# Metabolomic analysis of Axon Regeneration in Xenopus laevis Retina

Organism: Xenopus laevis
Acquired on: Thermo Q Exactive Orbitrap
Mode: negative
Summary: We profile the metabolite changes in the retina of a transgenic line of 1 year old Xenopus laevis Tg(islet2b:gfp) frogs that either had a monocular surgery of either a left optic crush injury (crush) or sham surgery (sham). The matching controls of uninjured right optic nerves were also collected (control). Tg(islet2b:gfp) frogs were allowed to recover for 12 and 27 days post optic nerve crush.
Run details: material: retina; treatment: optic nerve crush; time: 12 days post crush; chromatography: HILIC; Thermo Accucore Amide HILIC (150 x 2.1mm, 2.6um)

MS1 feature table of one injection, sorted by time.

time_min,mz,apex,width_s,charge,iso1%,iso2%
5.58,245.043,2.0e4,6,-,-,-
5.58,114.989,1.9e4,6,-,-,-
5.58,181.902,1.6e4,6,-,-,-
5.58,325.184,1.5e4,7,-,-,-
5.58,344.979,1.4e4,13,-,-,-
5.58,91.876,1.4e4,7,-,-,-
5.58,251.115,1.3e4,7,-,-,-
5.58,328.128,1.2e4,7,-,-,-
5.58,139.001,1.0e4,6,-,-,-
5.59,221.053,4.3e5,4,-,-,-
5.59,231.081,3.6e5,5,-,-,-
5.59,89.023,3.0e5,5,1,5,-
5.59,105.018,2.9e5,3,-,-,-
5.59,286.081,2.6e5,6,-,-,-
5.59,186.103,2.4e5,6,-,-,-
5.59,214.135,2.3e5,8,-,-,-
5.59,179.055,2.0e5,5,1,6,-
5.59,223.798,1.9e5,5,1,6,58
5.59,180.972,1.7e5,5,-,-,-
5.59,256.050,1.4e5,6,-,-,-
5.59,223.050,1.3e5,4,-,-,-
5.59,269.088,1.1e5,4,1,10,-
5.59,189.931,1.0e5,6,-,-,-
5.59,185.076,9.7e4,5,-,-,-
5.59,258.916,9.5e4,5,-,-,-
5.59,157.872,8.7e4,7,-,-,-
5.59,135.970,8.4e4,7,-,-,-
5.59,196.946,8.1e4,7,-,-,-
5.59,206.012,6.3e4,14,-,-,-
5.59,275.108,5.5e4,5,-,-,-
5.59,258.047,5.4e4,4,-,-,-
5.59,293.049,5.4e4,4,-,-,-
5.59,104.953,5.1e4,7,-,-,-
5.59,191.994,4.9e4,4,-,-,-
5.59,172.084,4.8e4,10,-,-,-
5.59,262.120,4.7e4,4,-,-,-
5.59,127.000,4.1e4,5,-,-,-
5.59,276.018,3.8e4,4,-,-,-
5.59,254.125,3.8e4,5,-,-,-
5.59,220.049,3.4e4,4,-,-,-
5.59,186.918,3.1e4,6,-,-,-
5.59,230.078,3.0e4,4,-,-,-
5.59,383.157,2.7e4,7,-,-,-
5.59,159.869,2.6e4,6,-,-,-
5.59,181.965,2.5e4,4,-,-,-
5.59,246.093,2.5e4,6,-,-,-
5.59,227.793,2.5e4,7,-,-,-
5.59,129.975,2.2e4,9,-,-,-
5.59,252.109,2.2e4,5,-,-,-
5.59,255.072,2.2e4,5,-,-,-
5.59,234.954,2.2e4,5,-,-,-
5.59,128.034,2.1e4,5,-,-,-
5.59,299.069,2.1e4,6,-,-,-
5.59,178.815,2.1e4,7,-,-,-
5.59,257.919,2.0e4,6,-,-,-
5.59,266.088,2.0e4,4,-,-,-
5.59,263.018,1.8e4,6,-,-,-
5.59,386.075,1.8e4,6,-,-,-
5.59,326.904,1.8e4,7,-,-,-
5.59,164.899,1.8e4,8,-,-,-
5.59,254.906,1.8e4,7,-,-,-
5.59,150.941,1.7e4,5,-,-,-
5.59,161.045,1.6e4,6,-,-,-
5.59,247.890,1.5e4,7,-,-,-
5.59,272.932,1.5e4,6,-,-,-
5.59,262.976,1.4e4,7,-,-,-
5.59,283.945,1.4e4,6,-,-,-
5.59,207.968,1.4e4,12,-,-,-
5.59,293.974,1.3e4,7,-,-,-
5.59,316.875,1.3e4,6,-,-,-
5.59,258.985,1.3e4,7,-,-,-
5.59,200.069,1.2e4,7,-,-,-
5.59,188.949,1.2e4,6,-,-,-
5.59,265.148,1.1e4,7,-,-,-
5.59,135.912,1.1e4,8,-,-,-
5.59,193.918,1.0e4,6,-,-,-
5.61,157.011,5.4e4,7,-,-,-
5.61,146.045,1.2e4,9,-,-,-
5.63,134.865,2.6e5,5,-,-,-
5.68,180.972,1.5e5,4,-,-,-
5.68,186.103,6.3e4,10,-,-,-
5.68,191.994,5.4e4,12,-,-,-
5.68,172.084,1.9e4,10,-,-,-
5.72,218.963,4.5e4,9,-,-,-
5.73,172.957,1.0e4,12,-,-,-
5.77,144.922,7.3e4,3,-,-,-
5.77,99.925,4.9e4,3,-,-,-
5.77,131.915,4.5e4,3,-,-,-
5.77,135.029,4.0e4,10,-,-,-
5.79,132.867,6.6e4,4,-,-,-
5.79,107.993,1.1e4,8,-,-,-
5.82,131.915,7.9e4,8,-,-,-
5.82,99.925,7.3e4,5,-,-,-
5.82,185.076,4.8e4,6,-,-,-
5.82,158.990,2.5e4,28,-,-,-
5.82,259.982,1.6e4,21,-,-,-
5.84,80.974,2.4e5,10,-,-,-
5.84,180.972,2.2e5,18,1,4,1
5.84,144.922,1.1e5,5,-,-,-
5.84,248.960,8.3e4,15,-,-,-
5.84,170.943,4.6e4,24,-,-,-
5.84,93.007,4.5e4,4,-,-,-
5.84,104.953,4.4e4,16,-,-,-
5.84,238.931,2.8e4,21,-,-,-
5.84,264.935,2.6e4,12,-,-,-
5.84,316.948,2.2e4,15,-,-,-
5.84,172.940,1.5e4,31,-,-,-
5.84,332.922,1.3e4,12,-,-,-
5.84,130.957,1.1e4,7,-,-,-
5.86,124.006,3.2e5,13,-,-,-
5.86,191.994,4.8e4,7,1,5,-
5.86,134.894,1.7e4,7,-,-,-
5.89,132.922,2.5e4,7,-,-,-
5.98,144.922,2.7e5,8,1,1,2
5.98,89.023,2.3e5,6,-,-,-
5.98,80.974,1.9e5,6,-,-,-
5.98,99.925,1.0e5,10,-,-,-
5.98,115.920,9.9e4,7,-,-,-
5.98,102.956,8.9e4,5,-,-,-
5.98,134.894,6.6e4,9,-,-,-
5.98,116.927,6.2e4,6,-,-,-
5.98,135.029,4.8e4,5,-,-,-
5.98,104.953,3.3e4,6,-,-,-
5.98,145.923,3.1e4,10,1,9,-
5.98,171.946,1.8e4,18,-,-,-
5.98,155.951,1.3e4,14,-,-,-
5.98,100.925,1.3e4,9,-,-,-
5.98,145.930,1.3e4,18,-,-,-
5.98,142.928,1.2e4,15,-,-,-
6.00,131.915,1.2e5,10,-,-,-
6.00,157.011,1.1e5,14,-,-,-
6.00,244.968,9.9e4,18,1,15,2
6.00,269.088,6.3e4,7,1,9,-
6.00,186.103,6.0e4,8,-,-,-
6.00,187.941,5.6e4,9,-,-,-
6.00,218.963,5.4e4,18,-,-,-
6.00,241.973,4.7e4,9,1,9,12
6.00,262.120,4.6e4,8,1,14,-
6.00,132.922,4.3e4,8,-,-,-
6.00,82.953,4.0e4,12,-,-,-
6.00,127.000,3.7e4,15,-,-,-
6.00,185.076,3.6e4,9,-,-,-
6.00,191.994,3.3e4,5,-,-,-
6.00,254.124,3.2e4,8,-,-,-
6.00,173.084,2.7e4,9,1,11,-
6.00,172.083,2.0e4,7,-,-,-
6.00,132.867,1.9e4,8,-,-,-
6.00,136.891,1.8e4,9,-,-,-
6.00,172.084,1.6e4,12,-,-,-
6.00,189.920,1.5e4,15,-,-,-
6.00,132.915,1.5e4,9,1,17,10
6.00,224.999,1.4e4,5,-,-,-
6.00,135.970,1.4e4,5,-,-,-
6.00,260.140,1.3e4,6,-,-,-
6.00,116.920,1.2e4,14,-,-,-
6.00,306.919,1.2e4,6,-,-,-
6.00,150.941,1.2e4,8,-,-,-
6.00,208.934,1.1e4,25,-,-,-
6.00,210.098,1.1e4,8,-,-,-
6.00,199.978,1.1e4,14,-,-,-
6.00,146.982,1.1e4,8,-,-,-
6.00,417.064,1.0e4,14,-,-,-
6.06,180.972,1.1e5,8,-,-,-
6.06,99.925,8.8e4,4,-,-,-
6.06,102.956,5.7e4,6,-,-,-
6.06,135.029,3.2e4,7,-,-,-
6.08,80.974,1.5e5,8,-,-,-
6.10,160.917,1.2e4,13,-,-,-
6.12,155.873,3.9e4,3,-,-,-
6.13,135.029,1.4e4,5,-,-,-
6.15,173.084,1.8e4,5,-,-,-
6.15,135.970,1.7e4,12,-,-,-
6.15,222.080,1.1e4,18,-,-,-
6.17,210.061,1.1e5,19,1,11,-
6.17,82.953,5.1e4,6,-,-,-
6.17,209.068,4.1e4,19,1,5,31
6.17,256.049,3.7e4,13,1,13,29
6.17,130.061,2.3e4,7,1,7,-
6.17,381.160,1.7e4,12,1,24,31
6.17,250.112,1.3e4,19,1,18,38
6.17,221.012,1.1e4,15,-,-,-
6.19,136.861,5.0e4,9,-,-,-
6.19,84.950,1.8e4,10,-,-,-
6.20,134.865,2.5e5,14,-,-,-
6.20,286.081,7.2e4,20,1,13,-
6.20,123.901,6.3e4,3,-,-,-
6.20,82.971,4.6e4,6,-,-,-
6.22,155.873,6.5e4,9,-,-,-
6.22,190.928,4.6e4,3,1,3,-
6.22,128.958,3.6e4,5,-,-,-
6.22,180.899,3.1e4,6,-,-,-
6.22,179.055,1.4e4,6,-,-,-
6.24,136.862,1.6e5,12,-,-,-
6.24,162.838,4.9e4,8,1,3,29
6.24,160.841,4.5e4,6,-,-,-
6.24,170.870,2.4e4,7,-,-,-
6.24,157.871,2.1e4,12,-,-,-
6.24,172.867,1.7e4,7,-,-,-
6.24,258.916,1.6e4,7,-,-,-
6.24,157.870,1.3e4,12,-,-,-
6.24,84.950,1.3e4,5,-,-,-
6.24,204.944,1.2e4,8,-,-,-
6.26,134.864,3.4e5,6,-,-,-
6.26,136.862,1.7e5,7,-,-,-
6.26,123.901,1.0e5,6,1,1,44
6.26,221.800,5.0e4,7,-,-,-
6.26,223.798,4.2e4,7,1,6,64
6.26,138.859,2.8e4,10,-,-,-
6.26,127.896,1.4e4,7,-,-,-
6.27,135.970,1.0e4,7,-,-,-
6.31,180.972,6.3e4,5,-,-,-
6.31,128.958,3.0e4,5,-,-,-
6.31,102.956,2.7e4,6,-,-,-
6.40,136.862,1.6e4,4,-,-,-
6.43,80.974,5.5e4,3,-,-,-
6.43,128.958,3.2e4,4,-,-,-
6.43,102.956,3.0e4,4,-,-,-
6.43,82.971,2.1e4,6,-,-,-
6.43,104.953,1.1e4,7,-,-,-
6.43,196.946,1.0e4,8,-,-,-
6.48,160.841,8.5e4,3,1,3,105
6.48,190.928,5.2e4,5,-,-,-
6.48,170.870,2.8e4,4,-,-,-
6.48,164.835,2.5e4,4,-,-,-
6.48,180.899,2.2e4,5,-,-,-
6.48,258.916,1.9e4,4,-,-,-
6.48,204.944,1.1e4,8,-,-,-
6.50,112.984,3.0e5,6,-,-,-
6.50,180.972,6.4e4,8,-,-,-
6.50,172.867,1.8e4,4,-,-,-
6.50,170.943,1.2e4,4,-,-,-
6.52,80.974,6.3e4,6,-,-,-
6.52,92.006,1.9e4,5,-,-,-
6.52,89.023,1.1e4,5,-,-,-
6.57,132.867,2.3e4,10,-,-,-
6.61,134.864,1.2e4,4,-,-,-
6.64,190.928,2.1e4,7,-,-,-
6.66,160.841,4.7e4,8,-,-,-
6.69,80.974,5.2e4,4,-,-,-
6.69,82.971,2.0e4,6,-,-,-
6.69,105.018,1.4e4,7,-,-,-
6.69,92.006,1.2e4,4,-,-,-
6.69,104.953,1.0e4,5,-,-,-
6.71,134.864,1.4e4,9,-,-,-
6.85,102.956,2.3e4,4,-,-,-
6.89,180.972,6.0e4,6,-,-,-
6.89,172.087,5.3e4,20,-,-,-
6.89,248.960,3.1e4,6,-,-,-
6.89,170.943,1.6e4,7,-,-,-
6.89,316.948,1.4e4,6,-,-,-
6.89,238.931,1.4e4,6,-,-,-
6.89,128.958,1.1e4,4,-,-,-
6.99,160.841,1.0e4,10,-,-,-
7.01,80.974,5.4e4,5,-,-,-
7.01,180.972,4.9e4,6,-,-,-
7.01,102.956,2.9e4,3,-,-,-
7.01,132.867,1.7e4,12,-,-,-
7.01,92.006,1.1e4,4,-,-,-
7.01,104.953,1.1e4,4,-,-,-
7.01,82.953,1.0e4,3,-,-,-
7.02,105.018,1.6e4,5,-,-,-
7.02,162.838,1.2e4,12,-,-,-
7.13,132.867,1.3e4,6,-,-,-
7.15,105.018,1.1e4,4,-,-,-
7.18,80.974,1.1e4,3,-,-,-
7.30,112.984,3.9e5,4,1,2,1
7.30,180.972,9.3e4,5,1,4,-
7.30,172.087,7.7e4,5,1,11,-
7.30,132.867,5.0e4,5,-,-,-
7.30,248.960,4.7e4,5,-,-,-
7.30,80.974,3.5e4,8,-,-,-
7.30,134.864,3.1e4,4,-,-,-
7.30,170.943,2.6e4,5,-,-,-
7.30,128.958,1.9e4,6,-,-,-
7.30,238.931,1.9e4,5,-,-,-
7.30,316.948,1.7e4,5,-,-,-
7.30,82.971,1.5e4,4,-,-,-
7.30,105.018,1.5e4,4,-,-,-
7.30,210.061,1.1e4,5,-,-,-
7.30,92.006,1.1e4,4,-,-,-
7.30,174.955,1.0e4,5,-,-,-
7.30,82.953,1.0e4,4,-,-,-
7.30,208.934,9.8e3,4,-,-,-
7.34,164.835,4.9e4,5,-,-,-
7.39,91.002,1.7e5,4,-,-,-
7.43,112.984,2.0e5,6,-,-,-
7.43,170.870,2.6e4,5,-,-,-
7.43,180.899,1.5e4,5,-,-,-
7.44,160.841,1.6e5,4,-,-,-
7.44,162.838,1.6e5,4,-,-,-
7.44,190.928,6.8e4,4,1,3,6
7.44,132.867,3.6e4,6,-,-,-
7.44,172.867,2.6e4,4,-,-,-
7.44,134.864,2.6e4,5,-,-,-
7.44,258.916,2.0e4,4,-,-,-
7.44,128.958,1.7e4,3,-,-,-
7.44,134.865,1.7e4,4,-,-,-
7.44,204.944,1.1e4,4,-,-,-
7.44,136.862,1.1e4,7,-,-,-
7.44,137.008,1.0e4,6,-,-,-
7.46,102.956,2.0e4,5,-,-,-
7.46,82.971,1.8e4,4,-,-,-
7.46,105.018,1.7e4,4,-,-,-
7.53,80.974,1.3e4,8,-,-,-
7.64,160.841,1.6e5,6,1,2,91
7.64,180.899,1.9e4,5,-,-,-
7.64,146.938,1.1e4,6,-,-,-
7.64,204.944,9.9e3,4,-,-,-
7.64,137.008,9.8e3,5,-,-,-
7.65,190.928,4.9e4,4,-,-,-
7.65,164.835,4.6e4,4,-,-,-
7.65,180.972,4.4e4,4,1,2,-
7.65,172.087,4.1e4,5,1,8,-
7.65,132.867,4.1e4,4,-,-,-
7.65,170.870,3.5e4,4,-,-,-
7.65,248.960,2.1e4,5,-,-,-
7.65,172.867,2.1e4,4,-,-,-
7.65,208.064,2.0e4,5,-,-,-
7.65,258.916,1.4e4,4,-,-,-
7.65,128.958,1.3e4,6,-,-,-
7.65,136.862,1.2e4,4,-,-,-
7.65,170.943,1.2e4,4,-,-,-
7.65,158.846,1.0e4,4,-,-,-
7.67,80.974,4.5e4,5,-,-,-
7.67,82.971,1.9e4,3,-,-,-
7.67,105.018,1.2e4,5,-,-,-
7.76,112.984,1.9e5,4,-,-,-
7.76,160.841,9.2e4,4,-,-,-
7.76,162.838,8.8e4,4,-,-,-
7.76,132.867,3.8e4,6,-,-,-
7.76,180.972,3.7e4,10,-,-,-
7.76,134.864,2.4e4,4,-,-,-
7.76,102.956,2.4e4,6,-,-,-
7.76,248.960,1.7e4,10,-,-,-
7.76,92.006,1.5e4,5,-,-,-
7.76,105.018,1.1e4,4,-,-,-
7.76,170.943,1.1e4,7,-,-,-
7.77,80.974,5.3e4,5,-,-,-
7.77,82.971,1.9e4,6,-,-,-
7.81,160.841,5.1e4,5,-,-,-
7.86,160.841,3.9e4,4,-,-,-
7.86,80.974,3.8e4,4,-,-,-
7.86,105.018,1.4e4,4,-,-,-
7.97,134.864,1.3e4,5,-,-,-
8.04,112.984,1.9e5,10,-,-,-
8.04,160.841,9.4e4,4,-,-,-
8.04,162.838,9.1e4,4,1,3,32
8.04,80.974,6.5e4,4,-,-,-
8.04,172.087,4.1e4,9,-,-,-
8.04,180.972,3.7e4,9,1,2,-
8.04,132.867,2.8e4,7,-,-,-
8.04,82.971,2.6e4,4,-,-,-
8.04,102.956,2.2e4,4,-,-,-
8.04,134.864,1.5e4,4,-,-,-
8.04,248.960,1.5e4,10,-,-,-
8.04,92.006,1.5e4,4,-,-,-
8.04,82.953,1.2e4,4,-,-,-
8.04,134.865,1.1e4,5,-,-,-
8.04,96.959,1.1e4,7,-,-,-
8.04,170.943,1.0e4,6,-,-,-
8.04,104.953,1.0e4,4,-,-,-
8.23,162.838,7.5e4,3,-,-,-
8.25,112.984,1.9e5,8,-,-,-
8.25,132.867,4.0e4,5,-,-,-
8.25,180.972,3.9e4,8,-,-,-
8.25,248.960,1.9e4,8,-,-,-
8.25,134.865,1.5e4,4,-,-,-
8.25,170.943,1.2e4,8,-,-,-
8.26,160.841,1.5e5,5,-,-,-
8.26,172.087,5.3e4,4,1,9,-
8.26,164.835,4.3e4,5,-,-,-
8.26,134.864,2.6e4,5,-,-,-
8.26,208.064,2.4e4,7,1,11,34
8.26,136.862,1.2e4,6,-,-,-
8.26,208.934,1.0e4,5,-,-,-
8.30,80.974,5.3e4,4,-,-,-
8.30,102.956,2.7e4,6,-,-,-
8.30,82.971,2.1e4,4,-,-,-
8.30,92.006,1.3e4,4,-,-,-
8.39,91.002,3.3e5,4,-,-,-
8.40,180.972,3.3e4,5,-,-,-
8.40,134.864,1.9e4,3,-,-,-
8.40,105.018,1.4e4,5,-,-,-
8.40,82.971,1.3e4,6,-,-,-
8.42,160.841,1.5e5,5,-,-,-
8.42,162.838,1.4e5,5,-,-,-
8.42,80.974,3.6e4,5,-,-,-
8.42,132.867,2.7e4,5,-,-,-
8.44,190.928,3.7e4,7,-,-,-
8.44,134.864,1.7e4,8,-,-,-
8.44,102.956,1.4e4,4,-,-,-
8.49,91.002,2.0e5,5,-,-,-
8.49,132.867,3.1e4,4,-,-,-
8.49,170.870,2.9e4,8,-,-,-
8.49,172.867,1.7e4,8,-,-,-
8.49,180.899,1.4e4,8,-,-,-
8.49,204.944,1.2e4,5,-,-,-
8.49,258.916,1.2e4,10,-,-,-
8.61,164.835,2.3e4,4,-,-,-
8.61,190.928,1.6e4,5,-,-,-
